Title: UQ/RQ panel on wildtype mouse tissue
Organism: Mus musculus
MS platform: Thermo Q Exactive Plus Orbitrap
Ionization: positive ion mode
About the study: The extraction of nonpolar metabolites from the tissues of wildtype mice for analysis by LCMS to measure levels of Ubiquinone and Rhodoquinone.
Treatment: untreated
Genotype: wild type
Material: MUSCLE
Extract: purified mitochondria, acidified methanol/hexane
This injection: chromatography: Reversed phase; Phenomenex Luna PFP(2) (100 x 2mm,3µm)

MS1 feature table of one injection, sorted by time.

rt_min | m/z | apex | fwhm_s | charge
5.29 | 809.602 | 2.2e4 | 6 | -
5.29 | 649.437 | 2.0e4 | 6 | -
5.29 | 752.701 | 1.5e4 | 18 | -
5.30 | 788.697 | 4.8e4 | 5 | -
5.30 | 736.660 | 3.2e4 | 6 | -
5.30 | 714.249 | 2.9e4 | 4 | 1
5.30 | 900.756 | 2.8e4 | 21 | -
5.30 | 658.518 | 2.4e4 | 3 | -
5.30 | 732.529 | 1.9e4 | 6 | -
5.30 | 849.756 | 1.5e4 | 6 | 2
5.31 | 741.594 | 2.7e4 | 9 | 1
5.31 | 778.730 | 2.3e4 | 8 | 1
5.31 | 661.493 | 2.0e4 | 11 | -
5.31 | 995.813 | 1.8e4 | 5 | -
5.31 | 625.630 | 1.4e4 | 4 | -
5.32 | 720.691 | 3.3e4 | 14 | 1
5.32 | 762.675 | 2.7e4 | 4 | 1
5.32 | 973.740 | 2.6e4 | 3 | -
5.32 | 994.787 | 2.5e4 | 3 | -
5.32 | 797.704 | 2.1e4 | 3 | -
5.32 | 824.725 | 2.0e4 | 4 | -
5.32 | 836.570 | 1.9e4 | 5 | -
5.32 | 629.493 | 1.8e4 | 8 | -
5.32 | 740.674 | 1.6e4 | 9 | -
5.32 | 847.749 | 1.4e4 | 4 | -
5.33 | 865.768 | 5.7e4 | 9 | -
5.33 | 798.692 | 5.5e4 | 7 | -
5.33 | 803.632 | 4.1e4 | 6 | -
5.33 | 984.276 | 3.5e4 | 32 | -
5.33 | 819.616 | 3.5e4 | 5 | 1
5.33 | 874.769 | 3.1e4 | 10 | -
5.33 | 848.776 | 2.9e4 | 12 | -
5.33 | 748.711 | 2.8e4 | 17 | 1
5.33 | 796.543 | 2.5e4 | 14 | -
5.33 | 649.431 | 2.4e4 | 2 | -
5.33 | 850.772 | 2.2e4 | 12 | -
5.33 | 605.407 | 2.2e4 | 36 | -
5.33 | 713.437 | 2.0e4 | 5 | -
5.33 | 749.547 | 1.7e4 | 8 | -
5.33 | 967.678 | 1.6e4 | 8 | -
5.33 | 991.704 | 1.4e4 | 11 | -
5.34 | 881.771 | 4.7e4 | 6 | -
5.34 | 710.516 | 3.7e4 | 6 | -
5.34 | 848.768 | 3.6e4 | 9 | -
5.34 | 823.722 | 1.4e4 | 3 | -
5.36 | 601.530 | 2.5e4 | 3 | -
5.36 | 732.547 | 2.3e4 | 10 | 1
5.36 | 673.524 | 1.8e4 | 46 | -
5.36 | 776.733 | 1.5e4 | 10 | -
5.36 | 811.702 | 1.5e4 | 4 | -
5.36 | 722.695 | 1.4e4 | 6 | -
5.37 | 937.722 | 5.1e4 | 11 | -
5.37 | 632.543 | 5.0e4 | 4 | -
5.37 | 621.443 | 4.2e4 | 188 | -
5.37 | 881.783 | 3.5e4 | 12 | -
5.37 | 907.666 | 3.2e4 | 10 | -
5.37 | 632.631 | 3.0e4 | 12 | -
5.37 | 658.507 | 3.0e4 | 22 | -
5.37 | 983.795 | 2.9e4 | 10 | 1
5.37 | 730.564 | 2.9e4 | 68 | -
5.37 | 810.560 | 2.6e4 | 4 | -
5.37 | 825.713 | 2.6e4 | 7 | -
5.37 | 619.427 | 2.3e4 | 37 | -
5.37 | 902.698 | 2.1e4 | 6 | -
5.37 | 711.636 | 2.1e4 | 7 | -
5.37 | 934.690 | 2.0e4 | 8 | -
5.37 | 837.742 | 1.9e4 | 6 | -
5.37 | 761.582 | 1.7e4 | 22 | -
5.37 | 687.434 | 1.7e4 | 2 | -
5.37 | 790.724 | 1.6e4 | 8 | -
5.37 | 692.686 | 1.6e4 | 15 | -
5.37 | 985.273 | 1.5e4 | 4 | -
5.37 | 764.558 | 1.4e4 | 20 | -
5.37 | 739.663 | 1.4e4 | 10 | -
5.38 | 949.742 | 6.7e4 | 3 | 1
5.38 | 855.752 | 6.7e4 | 12 | 1
5.38 | 957.778 | 5.7e4 | 10 | 1
5.38 | 860.738 | 4.9e4 | 6 | -
5.38 | 844.712 | 4.8e4 | 9 | -
5.38 | 799.698 | 3.9e4 | 7 | 1
5.38 | 940.811 | 3.9e4 | 9 | -
5.38 | 710.628 | 2.6e4 | 5 | -
5.38 | 743.632 | 2.5e4 | 9 | -
5.38 | 715.576 | 2.3e4 | 6 | -
5.38 | 641.479 | 1.7e4 | 14 | -
5.38 | 963.698 | 1.7e4 | 5 | -
5.39 | 771.659 | 5.8e4 | 8 | 1
5.39 | 952.825 | 5.4e4 | 7 | 1
5.39 | 748.561 | 3.3e4 | 4 | -
5.39 | 932.781 | 3.2e4 | 7 | -
5.39 | 817.703 | 2.9e4 | 7 | -
5.39 | 728.600 | 2.2e4 | 5 | -
5.39 | 762.543 | 2.0e4 | 8 | -
5.39 | 980.863 | 1.9e4 | 7 | -
5.39 | 713.639 | 1.8e4 | 7 | -
5.39 | 744.590 | 1.5e4 | 10 | -
5.40 | 931.762 | 4.6e4 | 5 | -
5.40 | 853.749 | 4.1e4 | 10 | -
5.40 | 614.486 | 3.8e4 | 68 | -
5.40 | 824.733 | 1.5e4 | 4 | -
